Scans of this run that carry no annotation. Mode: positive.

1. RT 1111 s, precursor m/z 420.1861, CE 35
{"mzs": [127.0714, 133.0505, 145.0358, 157.1135, 163.0079, 175.1905, 187.1537, 199.0496, 205.0300, 216.9728, 223.0500, 234.9459, 241.0017, 252.2763, 253.0260, 258.9658, 270.7586, 277.0702, 287.9837, 294.2917, 294.9734, 402.7432],
 "intensities": [6, 7, 15, 7, 13, 5, 6, 5, 15, 19, 6, 6, 10, 5, 16, 55, 30, 17, 6, 18, 100, 5]}

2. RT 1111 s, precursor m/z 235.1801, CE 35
{"mzs": [86.0506, 87.0605],
 "intensities": [100, 4]}

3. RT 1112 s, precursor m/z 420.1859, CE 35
{"mzs": [132.9905, 145.0140, 157.1003, 162.8856, 187.0805, 205.0723, 217.0116, 222.9627, 235.0063, 241.1605, 252.9011, 258.2598, 259.0236, 270.1164, 270.8987, 276.8495, 288.1075, 294.8752],
 "intensities": [6, 10, 4, 10, 5, 10, 12, 4, 5, 8, 15, 6, 37, 4, 20, 15, 5, 100]}

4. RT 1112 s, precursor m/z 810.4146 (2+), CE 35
{"mzs": [665.9947, 679.9302, 722.5275, 727.7130, 735.8542, 736.5300, 787.9992, 793.4059, 801.6531, 994.4068, 1065.4678, 1164.4697, 1165.6066, 1221.4991, 1222.5702],
 "intensities": [17, 57, 14, 5, 9, 100, 19, 6, 7, 6, 11, 26, 8, 11, 5]}

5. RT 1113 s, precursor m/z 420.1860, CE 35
{"mzs": [133.0412, 145.1505, 157.1450, 162.9629, 187.1000, 205.0320, 216.9332, 222.9870, 240.9708, 252.2867, 252.8948, 258.8687, 270.7802, 276.9648, 288.1607, 294.3609, 294.9756],
 "intensities": [5, 9, 5, 10, 5, 13, 15, 4, 11, 5, 14, 49, 28, 16, 5, 17, 100]}

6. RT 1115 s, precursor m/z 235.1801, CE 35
{"mzs": [86.0538, 87.0592],
 "intensities": [100, 5]}

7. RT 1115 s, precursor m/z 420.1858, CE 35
{"mzs": [133.0555, 145.0942, 162.8968, 187.1055, 205.0472, 217.1438, 222.9480, 234.9725, 241.1076, 252.9410, 258.8155, 270.9173, 277.0083, 294.8707],
 "intensities": [7, 9, 9, 6, 10, 11, 5, 4, 7, 14, 40, 20, 13, 100]}

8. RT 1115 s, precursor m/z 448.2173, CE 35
{"mzs": [132.8824, 145.0009, 159.0991, 161.1042, 187.0895, 195.0953, 205.1205, 217.0380, 239.7332, 259.1881, 269.1507, 271.2745, 277.0747, 295.1787, 298.2322, 315.9227, 383.0832, 385.1764, 400.3945, 403.2630, 430.4468, 439.4935],
 "intensities": [45, 13, 20, 15, 13, 62, 23, 52, 21, 100, 21, 13, 24, 96, 20, 16, 27, 22, 15, 30, 17, 41]}

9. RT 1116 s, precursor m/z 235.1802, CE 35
{"mzs": [86.0205, 87.0256],
 "intensities": [100, 5]}

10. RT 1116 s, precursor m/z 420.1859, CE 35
{"mzs": [133.0789, 144.9592, 163.0146, 187.0946, 205.0495, 217.0415, 222.8705, 240.9401, 252.2643, 252.9158, 258.9008, 270.7298, 276.9649, 294.8983],
 "intensities": [6, 10, 8, 5, 11, 11, 4, 11, 5, 13, 40, 22, 13, 100]}

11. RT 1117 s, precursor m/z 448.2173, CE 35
{"mzs": [145.0617, 162.8725, 199.1567, 205.0240, 216.9850, 236.2085, 239.9893, 240.9909, 252.8929, 258.9069, 270.9700, 277.0951, 288.2078, 295.0337, 316.1769, 317.1121, 340.0057, 386.3278, 388.3335, 402.1167, 429.9669, 431.0019],
 "intensities": [21, 83, 34, 25, 27, 22, 21, 30, 50, 100, 31, 35, 36, 97, 15, 20, 40, 81, 29, 45, 45, 29]}

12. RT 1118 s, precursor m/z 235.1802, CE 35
{"mzs": [86.0346, 87.0446],
 "intensities": [100, 6]}

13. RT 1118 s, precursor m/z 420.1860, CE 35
{"mzs": [133.0335, 144.9883, 162.9454, 187.0720, 205.0371, 216.9325, 240.8961, 252.8545, 258.2261, 258.9261, 270.2933, 270.9182, 276.9208, 294.9241, 402.6537],
 "intensities": [5, 10, 8, 4, 11, 10, 10, 11, 4, 36, 6, 19, 13, 100, 4]}

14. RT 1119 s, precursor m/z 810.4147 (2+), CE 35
{"mzs": [665.9903, 679.9390, 722.3608, 722.9934, 727.6255, 736.4295, 787.8165, 793.4720, 801.6661, 994.4443, 1065.4055, 1164.5220, 1165.5254, 1221.4695, 1222.5656],
 "intensities": [16, 59, 11, 5, 6, 100, 16, 7, 8, 5, 11, 26, 5, 12, 5]}

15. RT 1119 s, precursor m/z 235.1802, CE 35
{"mzs": [86.0450, 87.1484],
 "intensities": [100, 5]}

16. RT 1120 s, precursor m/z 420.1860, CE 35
{"mzs": [133.0555, 145.0987, 162.9914, 187.1102, 204.9725, 216.9490, 222.7832, 235.0056, 240.9886, 252.8949, 258.3043, 258.9562, 270.0977, 270.9245, 276.8045, 288.0156, 294.8837],
 "intensities": [6, 9, 9, 5, 9, 12, 5, 5, 8, 16, 7, 35, 5, 23, 14, 6, 100]}

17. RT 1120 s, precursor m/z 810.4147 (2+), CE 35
{"mzs": [665.8155, 666.4474, 679.9479, 722.5534, 736.4550, 787.8533, 788.4628, 793.1023, 801.5878, 994.4480, 1065.3807, 1164.4771, 1165.5952, 1221.4810],
 "intensities": [12, 4, 56, 14, 100, 14, 4, 7, 6, 5, 11, 23, 7, 11]}

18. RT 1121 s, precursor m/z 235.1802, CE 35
{"mzs": [86.0438, 87.0568],
 "intensities": [100, 6]}

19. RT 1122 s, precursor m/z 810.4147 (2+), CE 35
{"mzs": [665.8482, 666.5507, 680.0654, 680.9714, 722.6083, 727.6472, 736.5714, 737.5109, 787.8116, 788.5818, 793.1485, 1065.4392, 1164.5164, 1165.4664, 1166.4419, 1221.5795, 1222.5278],
 "intensities": [10, 8, 60, 10, 15, 5, 100, 12, 8, 11, 8, 10, 20, 11, 4, 8, 5]}

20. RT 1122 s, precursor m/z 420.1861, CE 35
{"mzs": [133.0057, 145.0656, 157.0486, 162.9603, 175.0985, 187.1131, 205.1511, 216.9925, 222.9824, 235.0561, 240.8849, 252.8074, 258.9320, 270.0758, 270.9372, 277.0127, 288.0501, 294.2300, 294.9495, 402.7562],
 "intensities": [7, 11, 5, 10, 5, 7, 12, 15, 6, 6, 14, 17, 51, 5, 22, 17, 6, 16, 100, 7]}

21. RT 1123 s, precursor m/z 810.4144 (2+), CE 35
{"mzs": [666.0886, 679.9936, 680.9492, 722.5313, 723.4560, 727.9040, 736.3472, 737.0411, 788.0450, 788.9436, 793.1486, 794.0830, 994.3665, 1065.4113, 1066.4125, 1164.5232, 1165.5132, 1166.4762, 1221.4878, 1222.5305],
 "intensities": [22, 85, 10, 21, 4, 9, 100, 74, 27, 5, 9, 5, 7, 13, 7, 33, 19, 5, 13, 9]}

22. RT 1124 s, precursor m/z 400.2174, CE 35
{"mzs": [145.0813, 163.0242, 216.9510, 223.2318, 241.2933, 250.8075, 258.9936, 277.0329, 295.0938, 382.7084],
 "intensities": [10, 20, 5, 4, 5, 56, 42, 13, 100, 35]}

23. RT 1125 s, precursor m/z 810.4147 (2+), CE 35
{"mzs": [666.0458, 679.7755, 680.5356, 722.6913, 728.0518, 735.8684, 736.5933, 737.4771, 788.1148, 793.6454, 994.4529, 1065.4003, 1066.5027, 1164.5493, 1165.4921, 1166.5990, 1221.5813, 1222.5764],
 "intensities": [17, 29, 35, 15, 7, 4, 100, 15, 18, 7, 4, 8, 4, 21, 12, 5, 10, 5]}

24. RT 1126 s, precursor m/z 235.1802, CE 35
{"mzs": [86.0337, 87.1307],
 "intensities": [100, 6]}

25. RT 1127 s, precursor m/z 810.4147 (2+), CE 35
{"mzs": [665.8647, 666.5279, 679.7468, 680.5755, 722.5886, 727.7639, 736.6224, 737.5410, 788.0878, 792.9559, 793.6562, 1065.4788, 1066.3865, 1164.4552, 1165.5211, 1166.5745, 1221.5601, 1222.4626],
 "intensities": [6, 10, 30, 32, 14, 6, 100, 13, 16, 4, 6, 8, 5, 20, 11, 4, 6, 6]}

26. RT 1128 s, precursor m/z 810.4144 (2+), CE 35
{"mzs": [308.1606, 665.8525, 666.5509, 679.7616, 680.5703, 722.6118, 723.4792, 728.3807, 736.3952, 737.0356, 787.9521, 788.6052, 792.7518, 793.6699, 994.3669, 1065.4707, 1066.4036, 1164.5398, 1165.5135, 1166.4583, 1221.4780, 1222.4802],
 "intensities": [5, 13, 11, 57, 48, 23, 5, 6, 100, 77, 18, 13, 6, 13, 7, 12, 8, 33, 17, 5, 13, 9]}

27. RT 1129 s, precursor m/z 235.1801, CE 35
{"mzs": [86.0784, 87.0480],
 "intensities": [100, 5]}

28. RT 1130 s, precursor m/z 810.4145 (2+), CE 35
{"mzs": [665.9389, 666.6717, 679.8112, 680.5962, 722.4078, 723.0505, 727.7204, 736.3519, 737.0475, 788.0349, 788.9660, 793.1567, 793.9464, 994.3770, 1065.3936, 1066.4586, 1164.4316, 1165.5443, 1166.5231, 1221.4844, 1222.5613],
 "intensities": [16, 10, 59, 39, 12, 12, 8, 100, 70, 22, 5, 9, 4, 6, 11, 6, 27, 17, 5, 13, 7]}

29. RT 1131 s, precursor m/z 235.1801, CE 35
{"mzs": [86.0669, 87.0625],
 "intensities": [100, 5]}

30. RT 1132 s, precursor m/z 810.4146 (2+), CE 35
{"mzs": [665.8754, 666.5507, 680.0342, 681.0798, 722.6909, 728.1219, 736.5764, 737.4853, 788.0985, 793.1501, 1065.4290, 1066.3988, 1164.5234, 1165.5405, 1221.5410, 1222.5028],
 "intensities": [10, 9, 56, 7, 13, 4, 100, 12, 16, 6, 7, 5, 21, 11, 8, 6]}

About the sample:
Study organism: Cucurbita maxima
MS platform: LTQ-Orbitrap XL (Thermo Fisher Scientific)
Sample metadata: isolate: KDRI2022_SE67_CM0001; tissue: fruit; organism: Cucurbita maxima
Dataset: LC-MS analysis of boiled squash
